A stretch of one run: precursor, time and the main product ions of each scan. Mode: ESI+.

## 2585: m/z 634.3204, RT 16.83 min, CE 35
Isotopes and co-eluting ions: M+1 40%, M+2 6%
s [>33%]: 485.376 617.430 519.516 406.408
m [8-33%]: 357.335 488.264 278.245 260.102 530.223 616.161 339.116 599.347
w [<8%]: 545.552 468.434 229.137 486.514 374.363 405.432 584.795 625.045 370.375 221.957 487.254 588.682 261.036 587.383 450.245 502.158 598.370 243.170 479.096 580.482 615.318 495.709 239.175 532.844

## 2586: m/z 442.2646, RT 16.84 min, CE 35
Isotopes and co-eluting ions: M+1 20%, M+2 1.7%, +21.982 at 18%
s [>33%]: 230.127 231.070
m [8-33%]: 269.306
w [<8%]: 213.093 396.872 429.256 425.222 132.969 235.027 335.774 394.322 310.044 325.180

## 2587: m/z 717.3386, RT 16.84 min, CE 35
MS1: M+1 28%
s [>33%]: 585.353 567.304
m [8-33%]: 699.323 489.227 682.285 243.904 376.126 357.161 456.356 471.652
w [<8%]: 619.680 445.086 438.144 557.369 543.388 323.944 568.568 455.469 658.672 681.226 488.045 490.502 472.507 358.130 237.022 426.221 663.926 486.179 700.210 572.526 229.200 454.436 665.595 550.390 359.112 226.185

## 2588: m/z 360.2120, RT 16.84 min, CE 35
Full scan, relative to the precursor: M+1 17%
s [>33%]: 214.011 213.012
m [8-33%]: 185.074 186.125 148.033
w [<8%]: 343.155 149.062 302.988 344.343 229.154 353.081 247.189 326.111

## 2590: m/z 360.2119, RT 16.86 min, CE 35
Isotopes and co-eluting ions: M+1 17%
s [>33%]: 212.998
m [8-33%]: 185.152
w [<8%]: 147.954 342.090 247.046

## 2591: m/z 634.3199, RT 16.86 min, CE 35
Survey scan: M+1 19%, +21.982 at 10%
s [>33%]: 485.378 519.442 406.446 467.438
m [8-33%]: 278.286 357.235 468.400 617.491 616.234 470.288 598.247 599.340 339.224
w [<8%]: 259.998 488.255 261.026 425.262 450.219 242.887 546.210 469.497 442.278 449.285 240.117 569.229 213.216 222.193 389.373 374.425 370.368 602.241 548.177 570.065 585.568 502.391 291.842

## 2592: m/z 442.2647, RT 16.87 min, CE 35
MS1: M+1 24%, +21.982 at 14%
s [>33%]: 230.077
m [8-33%]: 231.101
w [<8%]: 269.166 213.227 425.340 214.192

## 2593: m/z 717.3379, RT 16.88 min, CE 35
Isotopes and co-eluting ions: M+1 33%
s [>33%]: 567.444 585.398 700.222 568.378
m [8-33%]: 682.260 699.325 489.175 550.376 376.150 456.373 438.274 539.251 357.266 543.388 640.331
w [<8%]: 472.360 637.361 358.306 341.305 471.415 342.339 540.300 485.382 681.039 217.134 262.231 564.171 246.148 586.304 373.416 359.291 658.270 525.204 342.995 340.381 439.296

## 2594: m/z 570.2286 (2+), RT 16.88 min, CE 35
s [>33%]: 521.340 521.949
m [8-33%]: 512.486 561.481 552.422
w [<8%]: 496.032 452.314 486.939 446.784 403.284 455.260 772.451 504.654 643.501 534.166 805.571 451.465 488.959 857.773 438.396 547.257 469.115 487.620

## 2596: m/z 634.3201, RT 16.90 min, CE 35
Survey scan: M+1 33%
s [>33%]: 485.342 519.408
m [8-33%]: 467.443 617.484 616.444 406.335 261.180 468.294 278.200 598.315 585.121 357.191 339.314 599.291
w [<8%]: 470.204 428.285 487.355 615.491 370.269 451.838 506.538 260.197 450.420 493.352 469.153 503.773 544.151 576.594 194.038 488.243 449.515 540.500 423.066 574.472 434.309 596.039

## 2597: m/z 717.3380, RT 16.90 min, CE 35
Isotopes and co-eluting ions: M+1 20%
s [>33%]: 567.468 585.295 700.305
m [8-33%]: 472.301 682.465 489.463 643.073 456.386 676.912 438.224 357.268 543.090 376.311 699.305 680.796 244.149 215.968 667.940 681.848 598.862 671.729 568.378 428.488
w [<8%]: 540.510 358.247 427.218 558.071 569.185 438.968 262.116 226.977 636.468 436.682 663.697 359.068 454.496

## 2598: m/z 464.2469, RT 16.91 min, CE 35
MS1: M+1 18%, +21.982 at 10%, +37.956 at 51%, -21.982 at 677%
s [>33%]: 447.373
w [<8%]: 350.316 375.377 332.224 446.278 318.238 244.013 349.366 448.539

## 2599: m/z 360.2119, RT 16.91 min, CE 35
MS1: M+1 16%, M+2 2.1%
s [>33%]: 214.103 213.023
m [8-33%]: 186.080 148.124
w [<8%]: 185.113 343.224 149.063 248.248 229.133 247.127 344.000 311.668

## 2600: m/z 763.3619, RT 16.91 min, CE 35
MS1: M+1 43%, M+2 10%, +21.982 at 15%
s [>33%]: 745.378 648.498 616.152 485.291 599.385 467.490 339.291 535.163 665.234 468.534 727.529
m [8-33%]: 746.242 357.353 371.390 580.797 614.492 579.335 517.049 398.228 407.241 596.530 598.645 616.793 389.295 617.712 728.674
w [<8%]: 488.478 647.743 519.299 451.479 536.268 642.693 358.375 641.867 658.402 699.403

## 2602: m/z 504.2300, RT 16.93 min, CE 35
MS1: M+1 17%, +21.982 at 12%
s [>33%]: 358.088 260.231 486.258 245.094
m [8-33%]: 147.055 468.190 469.160
w [<8%]: 329.953 339.851 243.134 389.253 487.173 259.109 340.660 414.166 217.066

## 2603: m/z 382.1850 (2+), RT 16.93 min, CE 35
s [>33%]: 535.334 373.327 229.095
m [8-33%]: 616.234 201.103 364.094 596.416 340.104 406.200
w [<8%]: 364.857 413.805 599.363 536.421 147.984 294.913 170.038 389.308 468.267 278.207 326.227 489.490 311.978 598.418 617.416 349.168 508.043 149.952 359.241 388.296 519.482 498.549 279.212 520.517 372.260 518.459 485.539

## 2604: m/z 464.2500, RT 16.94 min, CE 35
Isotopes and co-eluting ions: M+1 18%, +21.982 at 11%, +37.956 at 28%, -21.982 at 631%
s [>33%]: 447.342
w [<8%]: 350.253 448.501 375.271 292.132 446.222 455.232

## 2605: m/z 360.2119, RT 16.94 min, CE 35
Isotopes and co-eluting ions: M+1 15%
s [>33%]: 214.077 213.049
m [8-33%]: 185.132 186.131 148.118
w [<8%]: 343.130 350.121 149.031 302.793 352.791 130.058 344.330 133.067 248.247 351.845 201.151

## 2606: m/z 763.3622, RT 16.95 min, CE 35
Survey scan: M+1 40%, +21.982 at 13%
s [>33%]: 745.524 535.422 616.289 648.450 485.454 596.665
m [8-33%]: 519.654 580.782 389.460 665.535 598.436 500.528 404.321 536.171 599.252 709.815 601.309 636.778 529.487 614.398 634.032 344.098 388.342
w [<8%]: 706.002 582.515 578.614 603.059 367.101 326.047 406.991

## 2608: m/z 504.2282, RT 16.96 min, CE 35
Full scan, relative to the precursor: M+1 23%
s [>33%]: 358.063 260.122 486.189
m [8-33%]: 245.111 147.053
w [<8%]: 329.813 487.344 468.323 313.227 243.208 469.298 217.040 356.993 242.052 405.962

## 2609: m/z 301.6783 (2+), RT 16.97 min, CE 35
s [>33%]: 292.947 471.393
m [8-33%]: 278.712 284.233
w [<8%]: 269.921 283.436 132.010 375.262 342.182 228.149 585.480 325.331 261.260 204.052 357.345 472.295 245.119 309.039

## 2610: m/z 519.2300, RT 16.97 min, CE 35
s [>33%]: 354.181 277.086 259.139 501.212 372.121 483.298 225.100
m [8-33%]: 241.007 326.082
w [<8%]: 148.061 243.111 197.042 455.157 401.050 465.337 431.385 458.024 281.329 244.271 421.116 464.681 459.269 378.959 390.253 429.273 215.251

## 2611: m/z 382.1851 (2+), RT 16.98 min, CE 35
s [>33%]: 535.359 373.218 616.326 228.982
m [8-33%]: 201.135 406.290 339.917 536.449
w [<8%]: 364.237 312.277 147.994 596.617 169.884 359.218 373.827 278.138 467.954 389.212 507.439 598.390 251.727 596.007 617.336 374.511 517.335 253.213 407.434 388.041 599.392 279.183 365.574 349.090 326.186 335.983 490.011 151.931

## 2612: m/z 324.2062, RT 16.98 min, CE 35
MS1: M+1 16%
s [>33%]: 268.246
w [<8%]: 212.203 306.189

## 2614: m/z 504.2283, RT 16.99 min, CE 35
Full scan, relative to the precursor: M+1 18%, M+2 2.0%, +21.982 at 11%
s [>33%]: 358.146 260.167 245.071
m [8-33%]: 486.148 147.070 468.330
w [<8%]: 329.846 469.306 243.236 487.212 242.232 340.029 451.393 447.265 458.431 414.179 217.130 313.180

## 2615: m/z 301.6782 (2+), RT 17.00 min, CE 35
s [>33%]: 292.901 471.294
m [8-33%]: 283.999
w [<8%]: 278.691 375.208 270.300 228.175 269.679 261.166 132.019 585.454 342.192 454.379 236.248 275.280 293.845 243.086 472.395

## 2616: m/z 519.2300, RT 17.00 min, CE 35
s [>33%]: 259.014 354.243 501.242 277.126 372.149 225.021 483.281
m [8-33%]: 241.123 326.100 465.128
w [<8%]: 197.060 147.966 400.892 243.041 213.114 477.488 388.072 509.760 435.489 484.253 223.052 446.949 389.940 454.973 481.030 427.280 413.112 211.158 349.256 315.394

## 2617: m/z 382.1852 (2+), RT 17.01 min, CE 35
s [>33%]: 535.369 373.199
m [8-33%]: 616.352 228.949 201.140 406.293 364.303 169.913
w [<8%]: 294.802 312.031 340.114 147.967 517.333 373.983 358.332 489.429 536.453 596.339 359.294 151.963 468.234 485.516 389.272 270.631 278.242 349.000 437.768 388.340 149.690 490.594 599.412 520.516 269.297 366.576 598.396 279.123

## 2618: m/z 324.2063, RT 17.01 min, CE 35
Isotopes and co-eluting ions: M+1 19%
s [>33%]: 268.200
w [<8%]: 212.117

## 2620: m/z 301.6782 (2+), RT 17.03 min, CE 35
s [>33%]: 292.925 471.301
m [8-33%]: 283.942 278.586
w [<8%]: 375.273 269.839 132.038 228.180 342.246 585.521 260.971 454.383

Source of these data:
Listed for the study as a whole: food metagenome, blank sample
Instrument: LTQ-FT (Thermo Fisher Scientific)
Run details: organism: food metagenome; food: Cheeses (processed)
Dataset: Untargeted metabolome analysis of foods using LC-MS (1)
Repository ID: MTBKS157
